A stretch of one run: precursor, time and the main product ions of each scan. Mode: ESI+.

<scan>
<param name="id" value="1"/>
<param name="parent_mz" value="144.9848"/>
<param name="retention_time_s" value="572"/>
<mz>121.9660 123.9631 131.9612 144.9818</mz>
<intensity>100 5 12 31</intensity>
</scan>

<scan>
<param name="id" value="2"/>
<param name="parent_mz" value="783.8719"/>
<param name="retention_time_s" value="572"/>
<mz>81.0294 158.9634 226.9509 243.9431 352.8913 764.1985 764.5354 764.8666 765.1837 780.5330 781.1768 781.5300 782.1857 783.8682</mz>
<intensity>5 6 10 7 6 16 18 18 8 5 6 17 6 100</intensity>
</scan>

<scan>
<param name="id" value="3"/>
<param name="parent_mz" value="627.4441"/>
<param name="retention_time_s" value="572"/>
<mz>81.0334 117.0899 158.9639 186.1209 215.1483 226.9506 331.2208 389.2498 488.7667 505.3310 564.3761 625.3404 625.3965 625.9038</mz>
<intensity>34 65 76 40 38 100 31 46 31 49 45 34 39 34</intensity>
</scan>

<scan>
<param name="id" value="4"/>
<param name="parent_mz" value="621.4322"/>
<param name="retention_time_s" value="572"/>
<mz>215.1455 216.9299 226.9514 313.2160 331.2099 352.8845 420.8816 574.3519 617.9189 618.3932 618.7388 619.0791 619.3668 619.4109</mz>
<intensity>20 16 37 17 21 20 19 17 16 19 44 51 100 90</intensity>
</scan>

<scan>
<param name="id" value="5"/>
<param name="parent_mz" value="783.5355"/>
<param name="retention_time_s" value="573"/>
<mz>90.9764 226.9550 525.3480 763.5125 764.1973 764.5219 764.8522 768.1973 779.5104 780.5297 781.2054 781.5179 781.8735 783.5350</mz>
<intensity>5 7 4 8 13 8 8 4 5 4 9 6 5 100</intensity>
</scan>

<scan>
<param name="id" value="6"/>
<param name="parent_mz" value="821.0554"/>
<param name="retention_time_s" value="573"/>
<mz>158.9645 216.9252 226.9525 447.9092 618.9366 685.4266 764.1921 764.8578 765.2064 768.8398 786.5485 798.5564 818.0853 821.0568</mz>
<intensity>22 8 57 21 11 8 25 14 11 8 14 13 12 100</intensity>
</scan>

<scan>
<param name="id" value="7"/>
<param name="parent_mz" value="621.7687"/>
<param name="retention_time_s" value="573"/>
<mz>82.9440 216.9228 226.9490 244.1702 247.8323 267.1743 273.1922 284.8128 337.1070 618.7552 619.0756 619.3663 619.4112 620.0871</mz>
<intensity>17 39 33 15 26 20 22 14 20 21 18 100 57 17</intensity>
</scan>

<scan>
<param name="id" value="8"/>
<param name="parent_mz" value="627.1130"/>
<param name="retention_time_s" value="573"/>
<mz>158.9639 184.8878 216.9177 226.9518 233.1773 247.8289 284.8091 389.2552 447.2881 467.3245 524.3451 619.3926 624.6317 625.3246</mz>
<intensity>62 33 31 100 29 26 26 28 32 26 29 30 29 26</intensity>
</scan>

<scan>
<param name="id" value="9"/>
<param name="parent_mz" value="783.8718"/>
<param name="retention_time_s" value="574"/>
<mz>99.0795 226.9454 467.3284 762.5095 763.0349 763.7782 764.1840 764.5228 764.8612 780.5095 781.5266 781.8845 782.2339 783.8792</mz>
<intensity>4 9 4 4 6 5 6 20 9 6 5 15 5 100</intensity>
</scan>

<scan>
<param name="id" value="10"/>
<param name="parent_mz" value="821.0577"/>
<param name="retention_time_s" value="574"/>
<mz>216.9301 226.9433 447.9108 764.5363 768.5443 785.5143 786.5377 797.5405 798.0566 798.5492 817.5718 818.0801 818.5727 821.0560</mz>
<intensity>9 10 9 17 11 8 8 16 14 16 17 11 14 100</intensity>
</scan>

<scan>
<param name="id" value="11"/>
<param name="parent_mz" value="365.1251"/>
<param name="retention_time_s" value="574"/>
<mz>80.9485 90.9765 158.9660 184.8898 185.8930 226.9494 243.1027 250.8841 252.8737 298.9683 303.9579 311.1273 320.8617 363.2438</mz>
<intensity>5 71 100 12 7 53 6 5 4 4 4 4 5 16</intensity>
</scan>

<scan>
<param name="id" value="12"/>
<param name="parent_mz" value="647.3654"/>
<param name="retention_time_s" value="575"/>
<mz>87.0376 158.9650 226.9522 243.9399 337.1043 419.9984 615.2106 623.4075 628.7655 629.0967 629.4382 644.0742 645.3589 647.3657</mz>
<intensity>9 10 28 14 76 8 8 9 41 27 16 10 8 100</intensity>
</scan>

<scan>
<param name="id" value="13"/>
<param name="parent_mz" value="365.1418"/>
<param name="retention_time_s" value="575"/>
<mz>90.9767 133.0872 158.9638 162.0119 182.9026 184.8900 226.9533 227.9593 243.1025 252.8748 293.1924 294.9216 295.0492 363.2466</mz>
<intensity>80 6 24 5 5 7 100 13 7 10 5 5 7 14</intensity>
</scan>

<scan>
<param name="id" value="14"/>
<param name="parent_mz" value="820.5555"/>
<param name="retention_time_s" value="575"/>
<mz>99.0850 158.9672 226.9513 243.9420 388.8454 764.5125 786.5481 797.5586 798.0563 816.5589 817.3701 818.0792 818.5761 820.5527</mz>
<intensity>5 5 13 4 4 4 4 8 4 6 4 10 7 100</intensity>
</scan>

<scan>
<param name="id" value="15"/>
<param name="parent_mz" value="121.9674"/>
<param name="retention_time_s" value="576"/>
<mz>120.0802 121.9660</mz>
<intensity>3 100</intensity>
</scan>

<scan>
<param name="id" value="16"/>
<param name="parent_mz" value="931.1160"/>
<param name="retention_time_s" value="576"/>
<mz>87.0432 184.8898 226.9500 505.3311 878.5988 901.5843 902.1249 907.6151 908.1294 908.6205 928.1389 928.6474 929.1519 931.1224</mz>
<intensity>5 5 15 6 5 6 8 8 7 6 5 9 13 100</intensity>
</scan>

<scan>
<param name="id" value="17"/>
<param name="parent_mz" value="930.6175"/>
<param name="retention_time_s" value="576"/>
<mz>87.0431 117.0887 158.9642 175.1302 216.9221 226.9522 879.5895 901.6010 907.6177 908.1248 908.6310 928.1378 928.6359 930.6193</mz>
<intensity>3 3 5 3 5 15 3 3 7 7 5 8 9 100</intensity>
</scan>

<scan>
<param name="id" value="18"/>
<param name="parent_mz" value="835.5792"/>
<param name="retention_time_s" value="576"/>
<mz>87.0418 90.9787 158.9643 226.9497 362.9228 389.2507 430.9097 498.9022 525.8573 566.8943 641.4436 783.8592 833.5981 835.5790</mz>
<intensity>6 6 12 55 19 7 21 6 6 7 9 12 8 100</intensity>
</scan>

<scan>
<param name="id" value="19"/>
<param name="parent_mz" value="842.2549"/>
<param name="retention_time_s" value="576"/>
<mz>158.9628 226.9509 229.1460 362.9244 430.9164 566.8956 735.5068 783.5364 783.8710 784.2164 839.9384 840.2834 840.5856 842.2514</mz>
<intensity>14 33 7 11 9 7 6 13 20 8 9 11 10 100</intensity>
</scan>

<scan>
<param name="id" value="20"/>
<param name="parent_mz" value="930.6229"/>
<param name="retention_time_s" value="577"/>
<mz>87.0442 216.9237 226.9526 430.9136 624.8428 692.8426 902.1105 907.6292 908.1185 908.6280 909.6277 928.1452 928.6531 930.6224</mz>
<intensity>4 3 6 3 2 1 2 4 5 3 2 9 9 100</intensity>
</scan>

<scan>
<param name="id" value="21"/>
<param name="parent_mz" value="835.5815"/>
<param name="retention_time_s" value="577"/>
<mz>158.9629 226.9510 284.8132 362.9238 430.9126 441.3036 498.9003 566.8929 603.4100 702.8653 783.5481 783.8791 784.2110 835.5768</mz>
<intensity>7 61 5 9 11 7 5 8 4 7 6 5 6 100</intensity>
</scan>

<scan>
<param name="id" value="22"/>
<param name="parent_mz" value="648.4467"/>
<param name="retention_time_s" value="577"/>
<mz>90.9767 158.9660 226.9543 337.1031 338.1121 496.3252 611.8925 628.7119 628.7703 629.0865 629.4346 646.4304 646.9291 648.4407</mz>
<intensity>18 17 15 86 15 8 7 13 9 20 9 20 17 100</intensity>
</scan>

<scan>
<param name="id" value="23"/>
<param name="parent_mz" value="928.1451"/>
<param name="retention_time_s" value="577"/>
<mz>87.0456 90.9759 216.9250 226.9525 265.9657 341.1937 624.8548 844.0399 878.6146 907.6105 908.1216 908.6327 909.1123 928.1552</mz>
<intensity>20 18 19 100 15 14 20 15 16 53 76 54 15 64</intensity>
</scan>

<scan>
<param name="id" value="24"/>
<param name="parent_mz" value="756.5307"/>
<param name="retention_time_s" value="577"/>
<mz>87.0432 158.9636 184.8885 216.9185 226.9556 380.2450 420.8781 503.3264 603.4077 727.4680 733.9790 753.4796 754.7524 756.5347</mz>
<intensity>9 18 15 17 45 9 10 11 12 10 12 14 9 100</intensity>
</scan>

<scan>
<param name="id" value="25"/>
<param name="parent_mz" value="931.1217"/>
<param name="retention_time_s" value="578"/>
<mz>87.0445 158.9652 226.9535 879.0976 884.6230 902.0992 907.6167 908.1224 908.6181 909.1266 928.1431 928.6510 929.1561 931.1233</mz>
<intensity>2 2 4 2 2 1 5 5 4 2 5 7 7 100</intensity>
</scan>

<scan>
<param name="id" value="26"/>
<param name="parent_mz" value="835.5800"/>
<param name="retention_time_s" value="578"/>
<mz>99.0857 157.1217 158.9644 226.9503 287.1990 362.9237 430.9099 467.3109 498.9059 566.8892 634.8812 783.8748 816.0660 835.5776</mz>
<intensity>6 6 5 50 5 16 9 5 9 11 5 6 5 100</intensity>
</scan>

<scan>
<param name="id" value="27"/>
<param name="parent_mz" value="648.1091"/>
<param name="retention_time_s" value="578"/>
<mz>135.0080 216.9180 226.9549 252.8759 273.1881 337.1042 338.1002 352.8924 379.9077 628.7540 629.1053 629.1589 646.4329 648.1135</mz>
<intensity>6 7 9 10 7 42 7 7 7 7 11 9 8 100</intensity>
</scan>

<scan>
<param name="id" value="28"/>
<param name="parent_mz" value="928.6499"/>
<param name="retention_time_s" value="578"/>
<mz>87.0444 184.8891 216.9205 226.9502 229.1416 313.2015 417.2422 878.6194 880.5916 907.6182 908.1147 908.6125 909.1304 928.6486</mz>
<intensity>31 18 16 52 16 13 15 16 13 62 100 44 27 85</intensity>
</scan>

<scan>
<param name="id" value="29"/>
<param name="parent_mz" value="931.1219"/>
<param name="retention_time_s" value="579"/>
<mz>87.0458 158.9626 226.9510 420.8861 430.9147 692.8367 907.6193 908.1215 908.6293 909.1214 928.1401 928.6444 929.1478 931.1230</mz>
<intensity>1 2 5 2 2 2 6 7 5 2 10 7 6 100</intensity>
</scan>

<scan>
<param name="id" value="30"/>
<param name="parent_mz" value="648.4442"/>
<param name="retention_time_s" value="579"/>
<mz>158.9654 215.1478 226.9517 337.1053 338.1060 628.0735 628.4165 628.7559 629.1036 646.4103 646.4512 646.7609 646.9172 648.4416</mz>
<intensity>6 6 7 43 6 12 7 10 11 7 6 5 8 100</intensity>
</scan>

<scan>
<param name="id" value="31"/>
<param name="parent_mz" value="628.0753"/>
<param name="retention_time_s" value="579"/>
<mz>81.0303 87.0444 90.9780 158.9614 218.9213 226.9492 267.1783 288.2973 420.8859 612.7216 625.3033 625.4948 626.3360 628.0795</mz>
<intensity>8 7 4 8 4 17 4 4 6 4 5 4 4 100</intensity>
</scan>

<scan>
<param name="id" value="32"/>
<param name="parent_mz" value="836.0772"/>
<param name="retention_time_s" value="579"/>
<mz>99.0796 226.9510 294.9300 362.9235 430.9100 498.9069 566.8906 583.4017 634.8829 702.8657 764.5222 783.8635 793.5284 836.0778</mz>
<intensity>16 96 11 24 26 9 8 8 8 11 10 9 8 100</intensity>
</scan>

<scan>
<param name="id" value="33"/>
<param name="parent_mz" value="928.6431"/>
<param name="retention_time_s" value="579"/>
<mz>87.0445 216.9188 226.9498 241.1053 252.9772 591.3732 884.6113 907.6148 908.1229 908.5388 908.6177 909.1160 925.6551 928.6475</mz>
<intensity>11 14 36 12 13 12 11 76 100 12 60 17 11 46</intensity>
</scan>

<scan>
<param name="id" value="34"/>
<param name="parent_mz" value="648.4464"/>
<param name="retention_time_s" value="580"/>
<mz>90.9793 117.0906 158.9632 186.1248 215.1408 337.1029 338.1101 628.0803 628.7688 629.0894 645.4681 646.4192 646.9187 648.4415</mz>
<intensity>3 3 3 6 4 27 7 4 4 8 4 8 4 100</intensity>
</scan>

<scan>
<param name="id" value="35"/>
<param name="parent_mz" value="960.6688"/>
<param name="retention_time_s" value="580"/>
<mz>140.9731 158.9588 226.9524 235.0615 362.9205 430.9177 907.6286 930.6268 931.1236 931.6304 932.1381 958.1973 958.6466 960.6625</mz>
<intensity>5 8 9 5 7 9 8 35 37 14 14 11 6 100</intensity>
</scan>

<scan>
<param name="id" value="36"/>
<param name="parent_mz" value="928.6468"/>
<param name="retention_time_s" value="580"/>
<mz>158.9634 203.1361 226.9531 362.9196 420.8819 850.0963 851.0686 878.6082 879.0941 907.6235 908.1219 908.6240 909.1251 928.6455</mz>
<intensity>16 14 45 15 17 13 13 17 21 94 100 60 27 70</intensity>
</scan>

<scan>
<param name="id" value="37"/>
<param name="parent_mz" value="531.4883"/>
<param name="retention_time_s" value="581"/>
<mz>90.9786 158.9646 200.9478 217.9513 226.9126 226.9520 227.9544 228.9486 326.8753 362.9270 483.7997 529.4576 529.8255 531.4894</mz>
<intensity>15 20 2 2 4 70 7 2 2 5 3 3 2 100</intensity>
</scan>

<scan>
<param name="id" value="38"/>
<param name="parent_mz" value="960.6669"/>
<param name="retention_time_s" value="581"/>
<mz>158.9661 226.9525 337.1136 430.9205 561.3712 873.0900 908.1153 930.6226 931.1320 931.6292 957.6902 958.3484 958.6938 960.6688</mz>
<intensity>3 17 4 3 4 3 5 20 22 11 6 3 7 100</intensity>
</scan>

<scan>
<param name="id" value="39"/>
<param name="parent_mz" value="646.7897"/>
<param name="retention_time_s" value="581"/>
<mz>117.0894 158.9653 173.0732 226.9456 247.8377 267.1815 302.1980 337.1032 505.3420 628.4085 628.7576 636.7227 641.9330 644.4310</mz>
<intensity>59 25 26 38 41 31 25 100 31 70 40 30 25 31</intensity>
</scan>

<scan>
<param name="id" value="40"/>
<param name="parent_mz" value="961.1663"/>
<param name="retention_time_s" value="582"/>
<mz>158.9630 184.8920 216.9248 226.9523 921.6233 930.6176 931.1241 931.6157 932.1299 958.0631 958.3365 958.6641 959.6649 961.1700</mz>
<intensity>8 3 3 16 3 22 23 8 4 3 4 5 15 100</intensity>
</scan>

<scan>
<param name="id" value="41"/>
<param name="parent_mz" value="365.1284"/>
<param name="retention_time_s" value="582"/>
<mz>90.9767 129.9858 158.9640 159.9672 162.9014 177.9623 184.8848 213.1929 226.9073 226.9519 228.9615 275.1452 363.1852 363.2513</mz>
<intensity>100 5 68 6 5 5 8 5 6 70 5 7 6 17</intensity>
</scan>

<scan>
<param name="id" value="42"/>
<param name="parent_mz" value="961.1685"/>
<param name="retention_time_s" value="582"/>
<mz>158.9680 226.9508 362.9345 924.1202 930.6154 931.1168 931.6289 932.6556 958.0292 958.1785 958.6888 959.1949 959.6300 961.1699</mz>
<intensity>3 5 3 2 16 12 7 3 3 3 7 4 9 100</intensity>
</scan>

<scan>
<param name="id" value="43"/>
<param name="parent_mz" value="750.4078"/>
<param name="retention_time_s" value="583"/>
<mz>158.9645 226.9516 362.9281 387.2154 693.3527 709.3788 710.3854 711.3722 712.3878 732.5015 738.4427 747.4939 747.7784 748.5118</mz>
<intensity>12 12 7 10 18 100 46 50 20 6 8 15 9 7</intensity>
</scan>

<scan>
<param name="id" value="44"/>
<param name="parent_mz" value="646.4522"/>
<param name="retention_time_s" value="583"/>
<mz>87.0464 117.0949 158.9652 215.1480 226.9498 247.8313 313.1930 337.1064 446.8509 583.3786 628.0831 628.4092 641.1124 641.7780</mz>
<intensity>28 38 37 30 49 27 31 100 36 30 28 36 32 28</intensity>
</scan>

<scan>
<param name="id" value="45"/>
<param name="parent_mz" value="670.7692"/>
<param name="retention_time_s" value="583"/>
<mz>90.9781 200.9536 226.9496 228.9518 362.9277 647.7592 648.1106 648.4429 648.6876 648.7774 649.1245 667.4488 667.7814 669.1318</mz>
<intensity>17 11 31 10 16 22 73 100 9 35 17 12 11 9</intensity>
</scan>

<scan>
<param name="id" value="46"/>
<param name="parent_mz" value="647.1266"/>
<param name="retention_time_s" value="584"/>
<mz>158.9629 226.9487 244.1710 286.8710 287.1871 305.8743 337.1014 409.2672 496.3297 506.3441 561.3607 628.7552 643.4462 643.5462</mz>
<intensity>26 29 23 22 18 26 100 23 17 19 18 28 27 23</intensity>
</scan>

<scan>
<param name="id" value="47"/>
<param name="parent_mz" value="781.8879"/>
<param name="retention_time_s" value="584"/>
<mz>87.0454 99.0802 101.0983 200.9525 226.9493 389.2560 467.8093 545.3602 554.8746 583.3960 778.9497 779.5202 780.2760 781.8778</mz>
<intensity>52 51 48 67 78 50 65 53 44 57 57 100 48 69</intensity>
</scan>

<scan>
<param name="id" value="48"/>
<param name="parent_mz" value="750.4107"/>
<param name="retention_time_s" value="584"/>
<mz>226.9542 447.9083 631.4333 653.3260 693.3516 694.3472 695.3629 709.2999 709.3833 710.3849 711.3775 712.3881 747.4897 748.5143</mz>
<intensity>10 6 5 5 23 7 9 6 100 47 34 24 13 6</intensity>
</scan>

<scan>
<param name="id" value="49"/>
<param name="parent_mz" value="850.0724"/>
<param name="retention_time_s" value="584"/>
<mz>226.9524 336.9364 783.5243 815.5624 826.5593 827.0645 828.5539 846.5908 846.9189 847.2574 847.5765 848.1179 848.4465 850.0815</mz>
<intensity>18 8 8 15 8 10 8 14 13 9 8 13 10 100</intensity>
</scan>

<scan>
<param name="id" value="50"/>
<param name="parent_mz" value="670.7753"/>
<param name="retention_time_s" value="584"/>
<mz>90.9758 158.9642 226.9531 647.7729 648.0407 648.1104 648.4447 648.7735 649.1260 666.7156 666.7651 667.1083 667.7767 668.1309</mz>
<intensity>18 24 27 12 13 55 100 58 13 11 9 14 12 18</intensity>
</scan>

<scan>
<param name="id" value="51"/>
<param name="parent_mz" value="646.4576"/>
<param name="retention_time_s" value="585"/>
<mz>90.9759 158.9650 226.9574 267.1694 311.8863 337.1000 364.2513 447.2895 499.3643 503.3317 505.3368 567.2361 626.1729 641.1276</mz>
<intensity>24 32 34 33 40 100 27 60 22 28 29 26 24 27</intensity>
</scan>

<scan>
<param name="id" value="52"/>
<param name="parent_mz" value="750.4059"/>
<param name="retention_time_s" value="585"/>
<mz>226.9434 331.1471 387.2022 487.1934 653.3176 693.3521 694.3532 695.3499 709.3804 710.3790 711.3804 712.3858 713.3857 747.4809</mz>
<intensity>4 4 3 3 4 14 4 4 100 36 50 14 5 6</intensity>
</scan>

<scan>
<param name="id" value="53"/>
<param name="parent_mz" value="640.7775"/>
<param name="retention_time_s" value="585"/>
<mz>226.9486 243.9391 265.9600 298.9607 302.2073 389.2517 637.1840 637.4401 637.6857 637.9296 638.0911 638.4258 638.5677 638.7610</mz>
<intensity>11 13 20 12 13 12 38 87 27 15 50 100 13 28</intensity>
</scan>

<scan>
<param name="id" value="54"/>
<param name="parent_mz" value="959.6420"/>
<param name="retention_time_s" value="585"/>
<mz>158.9623 226.9511 294.9335 362.9285 420.8923 447.8996 547.9169 930.6071 931.1471 936.6339 937.6428 938.6670 957.6713 959.6423</mz>
<intensity>8 31 15 11 11 10 8 12 16 16 8 11 13 100</intensity>
</scan>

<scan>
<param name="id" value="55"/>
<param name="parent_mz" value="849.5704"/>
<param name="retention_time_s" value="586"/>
<mz>157.1222 158.9627 216.9246 226.9167 226.9512 362.9248 542.9258 806.5292 815.0250 827.0715 847.2408 847.5837 847.9032 849.5728</mz>
<intensity>4 10 4 4 7 6 3 4 4 13 4 7 6 100</intensity>
</scan>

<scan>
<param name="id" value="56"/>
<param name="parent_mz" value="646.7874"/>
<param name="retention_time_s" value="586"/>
<mz>81.0320 158.9640 175.1273 213.1071 226.9488 267.1761 337.1060 344.9041 371.2344 487.3297 563.3740 569.3251 621.4141 646.7823</mz>
<intensity>55 97 69 36 59 35 100 48 43 42 77 43 42 44</intensity>
</scan>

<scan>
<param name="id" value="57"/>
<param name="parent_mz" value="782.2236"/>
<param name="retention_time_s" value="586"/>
<mz>90.9771 158.9626 226.9504 325.8928 409.2666 447.3070 467.3054 563.3818 603.4111 621.4138 762.5164 777.1938 779.5122 782.2295</mz>
<intensity>29 34 100 35 46 34 80 28 30 36 35 29 74 93</intensity>
</scan>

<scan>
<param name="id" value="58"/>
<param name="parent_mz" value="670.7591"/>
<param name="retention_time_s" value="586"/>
<mz>158.9619 184.8885 216.9179 226.9517 362.9299 647.4525 647.7519 648.1016 648.4410 648.7731 649.1081 667.4448 668.1422 668.4710</mz>
<intensity>31 18 13 100 27 13 22 75 95 39 27 44 19 15</intensity>
</scan>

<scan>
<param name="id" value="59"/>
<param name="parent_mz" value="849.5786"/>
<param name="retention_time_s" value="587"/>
<mz>226.9512 362.9409 814.5457 826.5736 827.0690 827.5796 845.5718 846.1089 846.5569 846.6528 847.0573 847.0942 847.5910 849.5813</mz>
<intensity>17 4 10 8 7 6 6 6 6 4 4 5 10 100</intensity>
</scan>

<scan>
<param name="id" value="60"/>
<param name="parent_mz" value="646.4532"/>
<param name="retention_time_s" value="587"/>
<mz>117.0906 158.9629 184.8910 226.9554 228.7545 247.8272 325.2259 325.8785 337.1050 438.2770 611.4156 621.4254 632.0958 637.6928</mz>
<intensity>64 64 40 53 29 50 32 43 100 40 30 58 51 33</intensity>
</scan>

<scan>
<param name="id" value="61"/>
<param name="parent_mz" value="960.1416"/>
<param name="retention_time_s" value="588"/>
<mz>87.0449 158.9624 216.9214 226.9504 362.9245 914.6597 936.6435 937.1495 937.6343 938.1392 957.1581 957.6601 958.1811 960.1443</mz>
<intensity>3 2 2 8 3 3 9 9 3 2 6 7 9 100</intensity>
</scan>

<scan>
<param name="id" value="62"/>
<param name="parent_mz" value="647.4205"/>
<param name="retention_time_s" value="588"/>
<mz>157.1302 215.1445 226.9511 337.1032 338.1077 438.2886 447.2980 467.3108 505.3332 533.6956 632.4278 641.1259 645.7670 647.4286</mz>
<intensity>5 4 13 32 7 6 6 4 5 4 5 4 5 100</intensity>
</scan>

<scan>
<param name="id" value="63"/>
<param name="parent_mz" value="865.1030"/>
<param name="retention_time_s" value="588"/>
<mz>158.9636 226.9498 362.9216 841.5774 841.9009 842.2292 842.2606 842.5955 860.9197 861.5820 861.8986 862.5978 863.5928 865.0941</mz>
<intensity>27 83 29 37 35 16 22 24 51 35 23 18 48 100</intensity>
</scan>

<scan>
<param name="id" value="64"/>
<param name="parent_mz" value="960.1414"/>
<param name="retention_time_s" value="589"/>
<mz>87.0437 226.9513 362.9236 907.6160 930.6351 931.1192 936.6418 937.1367 937.6195 937.6639 957.1586 957.6679 958.1622 960.1416</mz>
<intensity>3 6 3 3 2 2 6 7 3 2 6 8 6 100</intensity>
</scan>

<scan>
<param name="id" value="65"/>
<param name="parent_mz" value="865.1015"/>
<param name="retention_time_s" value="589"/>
<mz>158.9640 184.8894 226.9487 430.9140 841.5779 842.2515 842.5971 842.9233 860.9268 861.2704 861.5856 861.9208 863.5740 865.1067</mz>
<intensity>22 12 71 20 38 23 19 13 18 29 15 12 39 100</intensity>
</scan>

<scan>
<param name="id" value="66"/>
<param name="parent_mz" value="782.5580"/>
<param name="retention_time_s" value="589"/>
<mz>158.9648 186.1236 226.9493 364.2409 389.2462 409.2669 430.9115 561.3590 612.4175 737.4963 779.1949 779.5023 780.5118 782.5541</mz>
<intensity>40 23 100 24 28 31 24 29 35 33 30 53 26 44</intensity>
</scan>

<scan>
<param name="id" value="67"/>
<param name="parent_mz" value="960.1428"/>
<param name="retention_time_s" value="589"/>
<mz>87.0444 226.9510 341.1960 430.9129 936.5754 936.6423 937.1464 937.6295 938.1537 956.9762 957.1621 957.6584 958.1819 960.1428</mz>
<intensity>2 3 1 1 1 7 5 4 3 1 8 8 5 100</intensity>
</scan>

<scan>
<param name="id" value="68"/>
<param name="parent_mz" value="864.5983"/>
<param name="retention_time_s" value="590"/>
<mz>158.9647 216.9231 226.9503 362.9282 556.8684 841.9199 842.2568 842.9287 860.5839 860.9225 861.2698 861.5891 861.9244 864.5958</mz>
<intensity>13 9 41 14 10 20 20 15 35 31 24 17 12 100</intensity>
</scan>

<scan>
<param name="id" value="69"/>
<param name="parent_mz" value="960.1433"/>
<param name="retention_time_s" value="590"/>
<mz>87.0439 226.9521 930.6029 936.6402 937.1459 937.6409 938.1414 957.1682 957.3216 957.5290 957.6620 958.1122 958.1667 960.1428</mz>
<intensity>2 7 1 7 6 4 2 7 1 1 7 2 3 100</intensity>
</scan>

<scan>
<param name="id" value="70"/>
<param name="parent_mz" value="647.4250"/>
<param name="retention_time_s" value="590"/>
<mz>226.9510 248.1642 316.2112 337.1072 409.2569 446.8741 496.3260 496.8662 554.8716 582.8011 632.0920 641.1288 645.7634 647.4242</mz>
<intensity>6 3 3 26 3 3 3 3 3 3 3 3 4 100</intensity>
</scan>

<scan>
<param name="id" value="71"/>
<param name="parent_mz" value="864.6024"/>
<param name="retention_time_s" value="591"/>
<mz>226.9513 362.9260 841.5805 841.9200 842.2529 842.5847 860.2435 860.5840 860.9224 861.2565 861.5974 861.9214 862.6158 864.6014</mz>
<intensity>18 9 11 23 20 12 15 41 36 29 28 10 8 100</intensity>
</scan>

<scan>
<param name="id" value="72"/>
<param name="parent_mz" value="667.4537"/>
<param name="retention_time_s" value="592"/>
<mz>90.9766 158.9653 226.9510 227.9576 362.9261 430.9141 647.4194 647.7747 648.1006 648.4396 648.7689 664.4589 665.4604 667.4548</mz>
<intensity>6 25 64 7 30 39 10 5 20 12 10 9 6 100</intensity>
</scan>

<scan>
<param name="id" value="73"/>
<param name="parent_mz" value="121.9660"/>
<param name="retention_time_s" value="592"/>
<mz>80.9395 121.9650</mz>
<intensity>3 100</intensity>
</scan>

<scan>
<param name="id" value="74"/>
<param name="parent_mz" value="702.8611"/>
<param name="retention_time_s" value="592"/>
<mz>158.9647 226.9489 294.9407 362.9226 365.1393 430.9132 498.9100 566.8885 648.4319 669.4493 698.9531 699.4602 699.9728 701.1237</mz>
<intensity>43 100 14 29 13 60 8 17 11 11 14 28 25 17</intensity>
</scan>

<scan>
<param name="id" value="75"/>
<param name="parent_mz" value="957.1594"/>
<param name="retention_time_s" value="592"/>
<mz>87.0440 216.9209 226.9507 252.8765 313.9949 899.2844 936.6382 937.1367 937.6509 937.9751 952.9845 953.0950 953.6573 957.1689</mz>
<intensity>31 31 100 21 20 21 70 90 35 20 23 21 32 88</intensity>
</scan>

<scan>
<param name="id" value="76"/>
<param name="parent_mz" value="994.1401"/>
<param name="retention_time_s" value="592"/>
<mz>158.9633 216.9247 226.9527 337.1101 685.4415 936.6669 959.6407 960.1497 960.6510 961.1537 989.6857 990.1962 990.6909 991.1895</mz>
<intensity>11 16 42 20 23 12 100 99 49 22 91 55 69 30</intensity>
</scan>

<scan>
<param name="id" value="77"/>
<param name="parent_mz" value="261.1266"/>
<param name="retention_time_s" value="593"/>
<mz>80.9346 90.9766 122.9844 137.1344 143.0893 145.0686 154.1338 177.0920 193.1252 220.1715 226.2411 228.8818 258.8817</mz>
<intensity>25 100 26 24 22 28 17 18 24 21 23 20 19</intensity>
</scan>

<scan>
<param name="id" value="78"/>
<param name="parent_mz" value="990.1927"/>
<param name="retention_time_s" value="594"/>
<mz>158.9670 226.9511 252.8746 498.8863 621.4171 959.6450 960.1493 960.6385 961.1766 987.2274 987.7422 988.2089 988.6803 990.1865</mz>
<intensity>6 50 6 6 6 27 13 10 7 8 9 7 41 100</intensity>
</scan>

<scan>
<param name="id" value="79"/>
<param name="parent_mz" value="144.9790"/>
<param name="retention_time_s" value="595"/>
<mz>121.9657 123.9651 131.9622 144.9824</mz>
<intensity>100 3 14 28</intensity>
</scan>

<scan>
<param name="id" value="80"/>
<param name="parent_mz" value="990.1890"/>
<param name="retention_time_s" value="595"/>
<mz>158.9647 226.9492 362.9233 364.9793 430.9091 902.1010 959.6403 960.1364 960.6600 986.6678 987.6893 988.1240 988.6752 990.1890</mz>
<intensity>7 34 11 6 5 5 25 6 13 5 6 6 23 100</intensity>
</scan>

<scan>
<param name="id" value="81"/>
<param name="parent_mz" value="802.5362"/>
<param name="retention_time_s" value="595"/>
<mz>158.9625 226.9519 362.9269 430.9202 498.9004 566.8891 783.5410 783.8690 784.2018 784.5350 789.8884 798.5432 799.5102 802.5389</mz>
<intensity>49 82 31 41 29 15 72 100 57 15 10 10 13 42</intensity>
</scan>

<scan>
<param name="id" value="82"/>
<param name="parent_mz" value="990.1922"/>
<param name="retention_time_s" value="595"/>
<mz>158.9652 200.9502 226.9510 362.9270 719.8434 737.4916 959.6431 960.1340 960.6449 986.2091 987.6959 988.0925 988.6590 990.1879</mz>
<intensity>5 4 24 4 5 4 9 8 8 3 4 4 35 100</intensity>
</scan>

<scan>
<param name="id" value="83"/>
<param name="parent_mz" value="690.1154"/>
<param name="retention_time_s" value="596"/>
<mz>158.9630 200.9533 226.9500 666.7852 667.1089 667.4570 667.7835 668.1179 668.4517 686.4455 686.8179 687.4434 688.4698 688.5216</mz>
<intensity>31 16 26 19 15 100 88 65 33 51 18 23 22 16</intensity>
</scan>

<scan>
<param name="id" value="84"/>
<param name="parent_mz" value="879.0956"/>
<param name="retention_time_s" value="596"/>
<mz>158.9602 217.1076 226.9489 784.2056 855.5969 856.1024 860.2496 860.9144 861.2491 874.9097 875.1184 876.6137 877.1138 879.0984</mz>
<intensity>12 15 57 12 29 19 16 11 19 11 20 11 12 100</intensity>
</scan>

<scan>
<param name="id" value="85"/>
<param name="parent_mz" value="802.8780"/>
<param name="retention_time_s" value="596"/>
<mz>158.9638 226.9518 362.9246 430.9104 498.9203 566.8875 783.5368 783.8734 784.1514 784.2134 784.5373 784.8716 800.5329 802.8818</mz>
<intensity>17 100 29 41 10 14 79 60 11 69 23 17 10 41</intensity>
</scan>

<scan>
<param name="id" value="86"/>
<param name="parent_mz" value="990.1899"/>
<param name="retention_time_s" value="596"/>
<mz>158.9641 200.9489 226.9508 362.9227 430.9113 960.1417 960.6494 966.6650 987.2029 987.6971 988.0312 988.5472 988.6665 990.1873</mz>
<intensity>4 3 9 4 6 6 4 4 3 6 5 4 54 100</intensity>
</scan>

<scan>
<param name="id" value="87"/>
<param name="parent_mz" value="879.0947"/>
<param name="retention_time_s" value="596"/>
<mz>135.0041 158.9645 184.8879 200.9521 226.9517 362.9243 453.9080 472.8968 843.5485 855.5823 856.6117 861.2714 876.6104 879.0936</mz>
<intensity>16 27 10 26 53 11 12 17 12 11 13 13 15 100</intensity>
</scan>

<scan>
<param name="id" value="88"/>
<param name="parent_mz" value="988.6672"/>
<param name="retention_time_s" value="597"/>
<mz>117.0924 158.9698 226.9508 255.1543 362.9213 430.9067 447.8974 783.8137 960.6519 965.6520 966.1577 966.6433 986.6797 988.6540</mz>
<intensity>9 8 30 8 13 14 8 9 11 15 18 16 9 100</intensity>
</scan>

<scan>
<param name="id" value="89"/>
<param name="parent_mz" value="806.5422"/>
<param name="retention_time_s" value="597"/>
<mz>158.9643 226.9511 362.9242 430.9230 783.5427 783.8781 784.2103 784.5405 784.8688 802.2117 802.5417 802.8754 803.2225 803.5693</mz>
<intensity>18 79 21 15 88 100 61 41 11 12 54 72 59 11</intensity>
</scan>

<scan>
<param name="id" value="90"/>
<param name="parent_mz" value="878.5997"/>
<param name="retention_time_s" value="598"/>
<mz>132.9885 158.9670 226.9532 230.9849 265.9575 404.9309 498.8969 855.6108 856.6024 861.2510 875.6110 876.1174 876.6136 878.5963</mz>
<intensity>8 13 40 8 9 7 9 11 13 12 10 7 19 100</intensity>
</scan>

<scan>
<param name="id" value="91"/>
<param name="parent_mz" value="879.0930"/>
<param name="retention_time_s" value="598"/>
<mz>158.9621 162.9976 217.1015 226.9523 845.0689 855.5854 856.0914 861.2693 861.5854 875.6000 876.1250 876.6166 877.1234 879.0972</mz>
<intensity>20 9 17 39 9 23 16 18 9 13 8 15 8 100</intensity>
</scan>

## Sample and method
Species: Homo sapiens
Acquired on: maXis
Sample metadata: material: feces
Dataset: Danone fermentation study
